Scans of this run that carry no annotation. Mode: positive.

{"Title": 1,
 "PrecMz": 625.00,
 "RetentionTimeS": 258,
 "msms": [[84.9599, 0.069], [453.3436, 0.121], [475.3257, 1.000], [476.3289, 0.250]]}

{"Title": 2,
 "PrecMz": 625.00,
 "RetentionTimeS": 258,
 "msms": [[84.9601, 0.060], [453.3441, 0.123], [475.3263, 1.000], [476.3296, 0.254]]}

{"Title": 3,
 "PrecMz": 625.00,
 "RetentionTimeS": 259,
 "msms": [[84.9598, 0.047], [453.3436, 0.123], [475.3259, 1.000], [476.3292, 0.252]]}

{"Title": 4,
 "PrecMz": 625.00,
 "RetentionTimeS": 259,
 "msms": [[84.9598, 0.042], [453.3436, 0.113], [475.3257, 1.000], [476.3290, 0.260]]}

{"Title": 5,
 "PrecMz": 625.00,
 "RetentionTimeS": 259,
 "msms": [[453.3441, 0.119], [475.3260, 1.000], [476.3294, 0.255]]}

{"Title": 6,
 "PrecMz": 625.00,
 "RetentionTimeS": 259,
 "msms": [[453.3434, 0.113], [475.3257, 1.000], [476.3291, 0.259]]}

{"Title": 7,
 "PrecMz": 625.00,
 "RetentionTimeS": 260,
 "msms": [[453.3443, 0.113], [475.3260, 1.000], [476.3293, 0.262]]}

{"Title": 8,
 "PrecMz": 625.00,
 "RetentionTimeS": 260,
 "msms": [[453.3444, 0.116], [475.3257, 1.000], [476.3290, 0.261]]}

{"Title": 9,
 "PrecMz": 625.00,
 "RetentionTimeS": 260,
 "msms": [[365.1208, 0.042], [453.3434, 0.116], [475.3256, 1.000], [476.3289, 0.250]]}

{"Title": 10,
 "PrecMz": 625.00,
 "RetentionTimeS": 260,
 "msms": [[84.9598, 0.040], [365.1210, 0.054], [453.3443, 0.116], [475.3257, 1.000], [476.3293, 0.245]]}

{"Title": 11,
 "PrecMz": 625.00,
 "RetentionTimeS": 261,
 "msms": [[84.9600, 0.065], [365.1211, 0.056], [453.3441, 0.120], [475.3261, 1.000], [476.3296, 0.246]]}

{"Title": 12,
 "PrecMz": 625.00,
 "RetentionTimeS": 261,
 "msms": [[84.9602, 0.127], [133.0139, 0.044], [201.0478, 0.049], [279.0944, 0.056], [365.1207, 0.059], [453.3438, 0.114], [475.3260, 1.000], [476.3296, 0.239], [569.3142, 0.101]]}

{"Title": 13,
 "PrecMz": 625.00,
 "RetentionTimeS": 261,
 "msms": [[84.9603, 0.255], [97.9688, 0.055], [133.0142, 0.069], [201.0472, 0.116], [279.0944, 0.136], [365.1213, 0.056], [453.3444, 0.124], [475.3264, 1.000], [476.3289, 0.209], [569.3147, 0.242], [570.3212, 0.056]]}

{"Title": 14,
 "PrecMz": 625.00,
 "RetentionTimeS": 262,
 "msms": [[84.9602, 0.566], [96.9616, 0.064], [97.9684, 0.101], [133.0145, 0.145], [140.0697, 0.065], [201.0463, 0.262], [279.0941, 0.289], [280.0994, 0.057], [301.0792, 0.063], [365.1219, 0.046], [453.3454, 0.102], [475.3259, 1.000], [476.3301, 0.208], [569.3152, 0.599], [570.3213, 0.111]]}

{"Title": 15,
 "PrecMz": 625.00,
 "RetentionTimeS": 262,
 "msms": [[84.9597, 0.930], [91.0518, 0.047], [96.9623, 0.092], [97.9689, 0.196], [100.0763, 0.055], [116.9786, 0.070], [133.0136, 0.222], [140.0687, 0.094], [201.0482, 0.522], [229.1413, 0.061], [279.0941, 0.406], [280.0966, 0.102], [301.0753, 0.117], [453.3438, 0.066], [475.3259, 0.686], [476.3288, 0.132], [569.3156, 1.000], [570.3181, 0.159], [570.3401, 0.051], [579.2608, 0.042], [583.2927, 0.065]]}

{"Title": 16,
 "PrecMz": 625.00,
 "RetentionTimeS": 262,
 "msms": [[84.9595, 0.942], [91.0545, 0.072], [96.9621, 0.084], [97.9691, 0.207], [98.9615, 0.076], [100.0768, 0.076], [116.9762, 0.047], [133.0138, 0.224], [135.0457, 0.050], [140.0692, 0.116], [141.9610, 0.069], [149.0250, 0.043], [201.0471, 0.501], [202.0487, 0.041], [204.9858, 0.050], [211.0666, 0.057], [229.1400, 0.053], [279.0941, 0.541], [280.0997, 0.084], [301.0757, 0.120], [359.1679, 0.060], [365.1972, 0.041], [453.3475, 0.051], [475.3256, 0.290], [476.3287, 0.046], [569.3163, 1.000], [570.3193, 0.213], [583.2932, 0.060]]}

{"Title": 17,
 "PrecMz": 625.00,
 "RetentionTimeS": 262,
 "msms": [[84.9600, 0.875], [91.0559, 0.043], [96.9614, 0.100], [97.9685, 0.155], [98.9639, 0.074], [100.0770, 0.058], [116.9765, 0.049], [118.0872, 0.044], [125.9867, 0.043], [133.0139, 0.269], [140.0694, 0.086], [149.0242, 0.050], [201.0470, 0.420], [202.0527, 0.044], [204.9824, 0.069], [229.1439, 0.055], [279.0938, 0.457], [280.0999, 0.065], [301.0748, 0.102], [359.1682, 0.076], [475.3245, 0.121], [569.3155, 1.000], [570.3192, 0.199], [571.3226, 0.053], [583.3067, 0.042], [611.2892, 0.051], [620.4062, 0.043]]}

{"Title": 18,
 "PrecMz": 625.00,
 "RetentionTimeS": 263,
 "msms": [[84.9600, 0.717], [96.9620, 0.075], [97.9697, 0.161], [100.0763, 0.045], [116.9776, 0.045], [133.0134, 0.253], [133.0874, 0.046], [140.0687, 0.097], [149.0254, 0.043], [201.0470, 0.327], [204.9790, 0.074], [211.0656, 0.047], [229.1398, 0.043], [279.0942, 0.313], [280.0976, 0.072], [301.0752, 0.086], [359.1714, 0.072], [475.3280, 0.051], [569.3149, 1.000], [570.3202, 0.194], [620.4053, 0.041]]}

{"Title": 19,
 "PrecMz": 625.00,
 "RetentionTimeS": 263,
 "msms": [[84.9600, 0.492], [96.9604, 0.043], [97.9696, 0.113], [133.0143, 0.292], [140.0688, 0.055], [149.0481, 0.050], [201.0470, 0.229], [279.0947, 0.270], [301.0752, 0.060], [359.1688, 0.083], [569.3152, 1.000], [570.3195, 0.215], [571.3230, 0.042]]}

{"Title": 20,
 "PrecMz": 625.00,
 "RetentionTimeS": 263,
 "msms": [[84.9598, 0.352], [96.9617, 0.042], [97.9695, 0.085], [133.0142, 0.262], [133.0868, 0.048], [140.0682, 0.042], [201.0474, 0.177], [279.0945, 0.180], [301.0767, 0.042], [359.1709, 0.047], [569.3149, 1.000], [570.3181, 0.220]]}

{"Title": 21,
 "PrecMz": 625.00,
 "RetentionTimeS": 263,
 "msms": [[84.9600, 0.343], [97.9691, 0.071], [115.0053, 0.048], [133.0139, 0.286], [149.0472, 0.051], [201.0467, 0.199], [279.0938, 0.175], [301.0788, 0.052], [569.3154, 1.000], [570.3195, 0.210], [583.2957, 0.043]]}

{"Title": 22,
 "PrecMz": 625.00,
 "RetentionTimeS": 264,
 "msms": [[84.9599, 0.466], [96.9613, 0.060], [97.9696, 0.112], [115.0031, 0.051], [133.0136, 0.511], [134.0134, 0.050], [140.0680, 0.057], [149.0438, 0.058], [201.0467, 0.207], [227.0598, 0.049], [279.0937, 0.258], [301.0762, 0.063], [569.3138, 1.000], [570.3182, 0.225], [583.2955, 0.059]]}

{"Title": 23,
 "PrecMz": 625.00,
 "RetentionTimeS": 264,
 "msms": [[84.9599, 0.657], [96.9608, 0.072], [97.9689, 0.148], [98.9635, 0.062], [115.0037, 0.081], [116.9767, 0.054], [133.0138, 0.783], [134.0147, 0.068], [134.9946, 0.041], [140.0687, 0.117], [149.0461, 0.092], [201.0470, 0.345], [227.0603, 0.111], [229.1427, 0.051], [265.1435, 0.041], [279.0940, 0.395], [280.1001, 0.083], [301.0757, 0.105], [569.3154, 1.000], [570.3188, 0.180], [583.2922, 0.088], [620.3992, 0.067]]}

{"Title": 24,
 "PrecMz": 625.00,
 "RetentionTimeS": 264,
 "msms": [[84.9597, 0.931], [91.0539, 0.058], [96.9618, 0.105], [97.9702, 0.205], [98.9634, 0.073], [100.0765, 0.058], [115.0037, 0.134], [116.9769, 0.063], [133.0135, 1.000], [134.0135, 0.098], [140.0689, 0.126], [149.0459, 0.160], [151.0257, 0.045], [201.0473, 0.530], [202.0509, 0.045], [209.0499, 0.094], [211.0660, 0.051], [227.0596, 0.200], [229.1417, 0.067], [265.1405, 0.054], [279.0936, 0.510], [280.0952, 0.079], [301.0757, 0.142], [435.2217, 0.045], [569.3141, 0.627], [570.3195, 0.135], [583.2954, 0.091], [620.4030, 0.097]]}

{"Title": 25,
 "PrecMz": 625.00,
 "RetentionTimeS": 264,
 "msms": [[84.9600, 1.000], [91.0556, 0.069], [96.9627, 0.141], [97.9694, 0.248], [98.9619, 0.069], [100.0764, 0.062], [115.0038, 0.096], [116.9768, 0.053], [125.9873, 0.046], [133.0141, 0.997], [134.0148, 0.100], [135.0100, 0.071], [140.0690, 0.131], [149.0470, 0.121], [201.0469, 0.455], [202.0536, 0.058], [209.0486, 0.087], [211.0667, 0.060], [227.0592, 0.224], [229.1453, 0.061], [279.0941, 0.463], [280.0969, 0.072], [301.0766, 0.123], [365.1961, 0.060], [569.3142, 0.353], [570.3190, 0.087], [583.2967, 0.063], [620.4023, 0.100]]}

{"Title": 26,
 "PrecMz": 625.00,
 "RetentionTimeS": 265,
 "msms": [[84.9600, 1.000], [91.0553, 0.064], [96.9625, 0.107], [97.9696, 0.219], [98.9661, 0.043], [100.0785, 0.048], [110.0085, 0.043], [115.0034, 0.098], [116.9741, 0.044], [133.0138, 0.643], [134.0159, 0.057], [139.0087, 0.064], [140.0680, 0.131], [141.9624, 0.055], [149.0439, 0.043], [149.0579, 0.042], [201.0467, 0.475], [209.0504, 0.158], [211.0658, 0.045], [227.0595, 0.237], [229.1406, 0.056], [279.0937, 0.485], [280.0972, 0.096], [301.0769, 0.137], [363.1782, 0.054], [569.3163, 0.141], [620.4019, 0.088], [621.4013, 0.042]]}

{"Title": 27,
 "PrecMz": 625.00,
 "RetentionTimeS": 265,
 "msms": [[84.9600, 1.000], [91.0541, 0.083], [96.9615, 0.101], [97.9692, 0.197], [98.9622, 0.051], [100.0759, 0.061], [112.1124, 0.048], [115.0026, 0.062], [116.9758, 0.048], [133.0143, 0.481], [134.0142, 0.050], [139.0077, 0.046], [140.0687, 0.133], [201.0466, 0.487], [202.0511, 0.048], [209.0499, 0.186], [211.0645, 0.052], [225.0217, 0.056], [227.0596, 0.351], [229.1446, 0.067], [233.0748, 0.051], [249.0427, 0.046], [273.1647, 0.054], [279.0938, 0.597], [280.0983, 0.095], [301.0763, 0.138], [365.1961, 0.046], [440.3130, 0.057]]}

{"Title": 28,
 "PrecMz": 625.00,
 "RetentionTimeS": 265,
 "msms": [[77.0409, 0.045], [84.9599, 1.000], [91.0543, 0.067], [96.9621, 0.142], [97.9696, 0.235], [98.9627, 0.058], [100.0758, 0.055], [110.0096, 0.058], [116.9767, 0.072], [133.0138, 0.245], [139.0075, 0.061], [140.0684, 0.149], [193.0719, 0.046], [197.0497, 0.046], [201.0468, 0.551], [209.0488, 0.170], [211.0822, 0.054], [225.0219, 0.067], [227.0591, 0.362], [229.1407, 0.052], [249.0418, 0.046], [273.1705, 0.054], [279.0934, 0.595], [280.1007, 0.072], [301.0779, 0.160], [347.2045, 0.049], [363.1820, 0.051], [440.3122, 0.053]]}

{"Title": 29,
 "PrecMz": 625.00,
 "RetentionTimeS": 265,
 "msms": [[77.0393, 0.050], [84.9599, 1.000], [91.0557, 0.087], [96.9609, 0.119], [97.9696, 0.261], [98.9615, 0.081], [100.0752, 0.059], [116.9754, 0.058], [133.0124, 0.138], [139.0069, 0.064], [140.0686, 0.144], [153.0214, 0.053], [193.0723, 0.078], [201.0469, 0.505], [209.0484, 0.201], [211.0840, 0.071], [225.0227, 0.061], [227.0595, 0.569], [228.0634, 0.051], [229.1439, 0.080], [249.0424, 0.062], [273.1684, 0.067], [279.0934, 0.537], [280.0981, 0.082], [293.1386, 0.051], [301.0771, 0.127], [363.1802, 0.060], [415.1634, 0.091]]}

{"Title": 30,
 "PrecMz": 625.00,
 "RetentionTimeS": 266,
 "msms": [[79.0565, 0.057], [84.9600, 1.000], [91.0555, 0.074], [96.9627, 0.123], [97.9686, 0.202], [98.9629, 0.062], [100.0761, 0.084], [107.0494, 0.057], [116.9758, 0.054], [133.0143, 0.109], [139.0060, 0.087], [140.0690, 0.138], [153.0222, 0.063], [193.0717, 0.066], [201.0470, 0.482], [209.0495, 0.287], [225.0216, 0.093], [227.0604, 0.603], [229.1413, 0.054], [233.0750, 0.087], [249.0419, 0.067], [273.1674, 0.071], [279.0927, 0.477], [280.0983, 0.081], [301.0759, 0.121], [347.2047, 0.054], [415.1656, 0.090], [440.3152, 0.062]]}

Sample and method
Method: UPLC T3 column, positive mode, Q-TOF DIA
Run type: blank
Study: CoverCrop RootExudates LCMS/MS DIA
